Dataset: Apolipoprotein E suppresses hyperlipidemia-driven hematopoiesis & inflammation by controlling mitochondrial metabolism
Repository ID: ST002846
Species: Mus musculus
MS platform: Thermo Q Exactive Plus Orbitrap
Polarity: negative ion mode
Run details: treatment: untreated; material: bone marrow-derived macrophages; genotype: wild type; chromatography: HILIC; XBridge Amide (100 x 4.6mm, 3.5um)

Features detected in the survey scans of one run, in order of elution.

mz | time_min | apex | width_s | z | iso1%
252.0647 | 8.00 | 2.6e5 | 10 | - | -
197.0224 | 8.00 | 2.6e5 | 41 | - | -
128.0405 | 8.00 | 2.6e5 | 55 | - | -
158.8471 | 8.00 | 2.5e5 | 15 | - | -
164.9547 | 8.00 | 2.4e5 | 10 | - | -
192.0669 | 8.00 | 2.3e5 | 20 | - | -
222.9692 | 8.00 | 2.3e5 | 8 | - | -
130.0148 | 8.00 | 2.2e5 | 10 | - | -
252.9792 | 8.00 | 2.0e5 | 23 | - | -
184.9446 | 8.00 | 1.8e5 | 8 | - | -
273.1710 | 8.00 | 1.8e5 | 18 | - | -
164.9623 | 8.00 | 1.6e5 | 10 | - | -
135.9211 | 8.00 | 1.6e5 | 20 | - | -
139.0169 | 8.00 | 1.5e5 | 18 | - | -
135.0315 | 8.00 | 1.2e5 | 40 | - | -
86.0252 | 8.00 | 1.1e5 | 40 | - | -
89.0479 | 8.02 | 8.0e5 | 10 | - | -
88.9951 | 8.02 | 7.5e5 | 10 | - | -
184.0207 | 8.02 | 6.6e5 | 20 | - | -
89.0296 | 8.02 | 6.4e5 | 8 | - | -
243.9685 | 8.02 | 6.2e5 | 8 | - | -
162.0233 | 8.02 | 5.0e5 | 8 | - | -
89.0554 | 8.02 | 4.1e5 | 15 | - | -
89.0196 | 8.02 | 3.8e5 | 10 | - | -
186.0178 | 8.02 | 3.1e5 | 16 | - | -
161.8426 | 8.02 | 2.7e5 | 16 | - | -
164.5805 | 8.02 | 2.5e5 | 12 | - | -
119.9471 | 8.02 | 2.4e5 | 25 | - | -
159.8454 | 8.02 | 2.4e5 | 10 | - | -
85.0048 | 8.02 | 1.9e5 | 38 | - | -
129.0326 | 8.02 | 1.6e5 | 32 | - | -
77.0398 | 8.02 | 1.4e5 | 7 | - | -
239.0694 | 8.02 | 1.4e5 | 18 | - | -
225.0538 | 8.02 | 1.3e5 | 13 | - | -
190.9489 | 8.02 | 9.7e4 | 35 | - | -
194.9061 | 8.05 | 1.1e6 | 15 | - | -
172.0619 | 8.05 | 1.1e6 | 12 | - | -
150.0232 | 8.05 | 9.5e5 | 7 | - | -
257.8194 | 8.05 | 8.7e5 | 12 | - | -
255.8224 | 8.05 | 8.1e5 | 20 | - | -
167.8346 | 8.05 | 7.8e5 | 15 | - | -
89.0025 | 8.05 | 5.0e5 | 10 | - | -
205.1084 | 8.05 | 4.2e5 | 16 | - | -
98.0247 | 8.05 | 3.8e5 | 36 | - | -
152.9367 | 8.05 | 3.6e5 | 18 | - | -
185.0226 | 8.05 | 3.2e5 | 18 | - | -
154.9340 | 8.05 | 2.8e5 | 16 | - | -
193.8158 | 8.05 | 2.6e5 | 13 | - | -
159.1029 | 8.05 | 2.4e5 | 53 | - | -
259.8164 | 8.05 | 2.4e5 | 21 | - | -
102.9568 | 8.05 | 2.1e5 | 10 | - | -
160.9357 | 8.05 | 1.9e5 | 18 | - | -
195.9062 | 8.05 | 1.7e5 | 13 | - | -
170.0463 | 8.05 | 1.7e5 | 28 | - | -
166.8607 | 8.05 | 1.6e5 | 18 | - | -
267.0545 | 8.05 | 1.5e5 | 16 | - | -
150.8869 | 8.05 | 1.5e5 | 20 | - | -
89.0330 | 8.05 | 1.4e5 | 20 | - | -
138.0198 | 8.05 | 1.3e5 | 38 | - | -
118.9309 | 8.05 | 1.3e5 | 13 | - | -
145.0144 | 8.08 | 1.3e6 | 7 | - | -
156.0305 | 8.08 | 8.1e5 | 8 | - | -
158.0461 | 8.08 | 5.5e5 | 8 | - | -
260.0722 | 8.08 | 5.3e5 | 8 | - | -
217.0526 | 8.08 | 4.9e5 | 8 | - | -
188.0566 | 8.08 | 4.8e5 | 12 | - | -
117.0558 | 8.08 | 4.7e5 | 38 | - | -
74.0250 | 8.08 | 4.6e5 | 12 | - | -
229.1083 | 8.08 | 4.6e5 | 13 | - | -
170.9115 | 8.08 | 4.0e5 | 18 | - | -
205.0720 | 8.08 | 3.7e5 | 16 | - | -
196.0730 | 8.08 | 3.6e5 | 12 | - | -
127.0013 | 8.08 | 3.5e5 | 20 | - | -
180.0437 | 8.08 | 3.5e5 | 10 | - | -
186.0775 | 8.08 | 3.2e5 | 16 | - | -
182.0462 | 8.08 | 3.1e5 | 12 | - | -
224.0333 | 8.08 | 2.9e5 | 8 | - | -
259.1553 | 8.08 | 2.8e5 | 18 | - | -
72.9933 | 8.08 | 2.3e5 | 35 | - | -
131.9570 | 8.08 | 2.1e5 | 30 | - | -
241.0850 | 8.08 | 1.8e5 | 15 | - | -
125.9003 | 8.08 | 1.6e5 | 20 | - | -
237.0552 | 8.08 | 1.4e5 | 10 | - | -
114.0198 | 8.08 | 1.4e5 | 21 | - | -
263.0976 | 8.08 | 1.3e5 | 7 | - | -
297.8694 | 8.08 | 1.3e5 | 20 | - | -
211.0381 | 8.08 | 1.2e5 | 7 | - | -
151.8744 | 8.08 | 1.1e5 | 12 | - | -
164.8364 | 8.11 | 1.1e6 | 15 | - | -
189.0354 | 8.11 | 9.3e5 | 12 | - | -
259.1189 | 8.11 | 8.4e5 | 26 | - | -
192.9589 | 8.11 | 7.7e5 | 30 | - | -
245.1032 | 8.11 | 6.7e5 | 21 | - | -
201.8022 | 8.11 | 5.3e5 | 23 | - | -
145.0872 | 8.11 | 4.8e5 | 30 | - | -
149.0455 | 8.11 | 4.7e5 | 8 | - | -
163.0614 | 8.11 | 4.6e5 | 12 | - | -
203.0564 | 8.11 | 4.1e5 | 17 | - | -
271.1553 | 8.11 | 3.8e5 | 12 | - | -
191.0564 | 8.11 | 3.5e5 | 15 | - | -
176.9814 | 8.11 | 3.5e5 | 26 | - | -
250.9818 | 8.11 | 3.3e5 | 23 | - | -
194.9558 | 8.11 | 3.1e5 | 13 | - | -
170.8337 | 8.11 | 2.8e5 | 13 | - | -
154.8689 | 8.11 | 2.7e5 | 12 | - | -
301.1298 | 8.11 | 2.4e5 | 20 | - | -
281.0015 | 8.11 | 2.3e5 | 25 | - | -
289.1294 | 8.11 | 2.1e5 | 21 | - | -
157.8628 | 8.11 | 2.1e5 | 13 | - | -
168.8363 | 8.11 | 1.9e5 | 8 | - | -
156.8660 | 8.11 | 1.9e5 | 10 | - | -
237.0901 | 8.11 | 1.9e5 | 16 | - | -
174.0773 | 8.11 | 1.8e5 | 20 | - | -
99.0087 | 8.11 | 1.7e5 | 48 | - | -
168.8580 | 8.11 | 1.7e5 | 21 | - | -
126.0562 | 8.11 | 1.7e5 | 13 | - | -
300.0680 | 8.11 | 1.6e5 | 17 | - | -
196.0385 | 8.11 | 1.6e5 | 8 | - | -
192.9675 | 8.11 | 1.6e5 | 26 | - | -
245.0668 | 8.11 | 1.5e5 | 17 | - | -
289.0933 | 8.11 | 1.5e5 | 25 | - | -
259.0409 | 8.11 | 1.5e5 | 21 | - | -
371.1055 | 8.11 | 1.4e5 | 21 | - | -
194.0463 | 8.11 | 1.4e5 | 18 | - | -
199.0616 | 8.11 | 1.3e5 | 27 | - | -
284.0414 | 8.11 | 1.3e5 | 17 | - | -
182.0406 | 8.11 | 1.2e5 | 8 | - | -
259.0832 | 8.11 | 1.2e5 | 12 | - | -
273.0566 | 8.11 | 1.2e5 | 26 | - | -
327.0676 | 8.11 | 1.1e5 | 18 | - | -
128.0718 | 8.11 | 9.3e4 | 28 | - | -
92.0347 | 8.13 | 1.3e6 | 51 | - | -
231.0876 | 8.13 | 8.4e5 | 17 | - | -
257.1397 | 8.13 | 6.8e5 | 15 | - | -
89.1985 | 8.13 | 6.0e5 | 15 | - | -
275.0361 | 8.13 | 4.5e5 | 18 | - | -
173.0123 | 8.13 | 3.6e5 | 8 | - | -
287.1139 | 8.13 | 3.2e5 | 18 | - | -
219.0878 | 8.13 | 3.1e5 | 23 | - | -
213.0770 | 8.13 | 2.8e5 | 12 | - | -
211.0286 | 8.13 | 2.6e5 | 17 | - | -
275.1138 | 8.13 | 2.4e5 | 18 | - | -
174.8398 | 8.13 | 2.1e5 | 7 | - | -
271.0411 | 8.13 | 2.1e5 | 21 | - | -
269.1033 | 8.13 | 2.0e5 | 17 | - | -
172.8427 | 8.13 | 1.9e5 | 10 | - | -
176.0566 | 8.13 | 1.9e5 | 8 | - | -
136.0076 | 8.13 | 1.9e5 | 12 | - | -
255.1241 | 8.13 | 1.8e5 | 21 | - | -
253.0390 | 8.13 | 1.7e5 | 10 | - | -
243.0458 | 8.13 | 1.6e5 | 31 | - | -
134.9001 | 8.13 | 1.6e5 | 8 | - | -
152.9961 | 8.13 | 1.6e5 | 12 | - | -
273.0982 | 8.13 | 1.5e5 | 25 | - | -
261.0981 | 8.13 | 1.5e5 | 23 | - | -
174.0040 | 8.13 | 1.5e5 | 12 | - | -
151.0614 | 8.13 | 1.4e5 | 10 | - | -
253.1029 | 8.13 | 1.4e5 | 12 | - | -
183.0666 | 8.13 | 1.4e5 | 18 | - | -
251.0564 | 8.13 | 1.3e5 | 8 | - | -
110.0249 | 8.13 | 1.2e5 | 45 | - | -
342.0789 | 8.13 | 1.0e5 | 15 | - | -
118.0511 | 8.13 | 9.9e4 | 30 | - | -
207.0666 | 8.13 | 9.3e4 | 12 | - | -
233.1031 | 8.13 | 8.4e4 | 12 | - | -
217.0719 | 8.16 | 7.3e5 | 13 | - | -
83.0255 | 8.16 | 6.9e5 | 36 | - | -
213.0174 | 8.16 | 2.6e5 | 23 | - | -
181.0146 | 8.16 | 2.5e5 | 7 | - | -
128.0105 | 8.16 | 2.4e5 | 50 | - | -
127.0151 | 8.16 | 1.9e5 | 51 | - | -
255.0881 | 8.16 | 1.8e5 | 15 | - | -
303.1452 | 8.16 | 1.6e5 | 23 | - | -
223.0653 | 8.16 | 1.6e5 | 13 | - | -
113.0610 | 8.16 | 1.5e5 | 21 | - | -
221.0821 | 8.16 | 1.4e5 | 13 | - | -
398.1050 | 8.16 | 1.4e5 | 23 | - | -
362.1018 | 8.16 | 1.4e5 | 17 | - | -
303.1089 | 8.16 | 1.3e5 | 15 | - | -
172.8306 | 8.16 | 1.3e5 | 8 | - | -
221.0454 | 8.16 | 1.3e5 | 10 | - | -
277.0734 | 8.16 | 1.1e5 | 18 | - | -
140.0355 | 8.16 | 9.5e4 | 21 | - | -
313.0520 | 8.16 | 8.6e4 | 17 | - | -
189.0771 | 8.19 | 8.8e5 | 23 | - | -
173.0266 | 8.19 | 6.8e5 | 12 | - | -
229.0719 | 8.19 | 6.2e5 | 15 | - | -
171.0666 | 8.19 | 5.9e5 | 31 | - | -
249.0406 | 8.19 | 3.3e5 | 15 | - | -
135.9711 | 8.19 | 3.1e5 | 21 | - | -
143.0716 | 8.19 | 2.7e5 | 50 | - | -
98.9668 | 8.19 | 2.1e5 | 21 | - | -
152.0487 | 8.19 | 2.0e5 | 27 | - | -
169.8342 | 8.19 | 1.9e5 | 13 | - | -
172.0303 | 8.19 | 1.8e5 | 8 | - | -
236.9529 | 8.19 | 1.6e5 | 15 | - | -
122.9759 | 8.19 | 1.4e5 | 20 | - | -
132.0305 | 8.19 | 1.3e5 | 18 | - | -
247.0826 | 8.19 | 1.1e5 | 10 | - | -
285.0981 | 8.19 | 8.4e4 | 12 | - | -
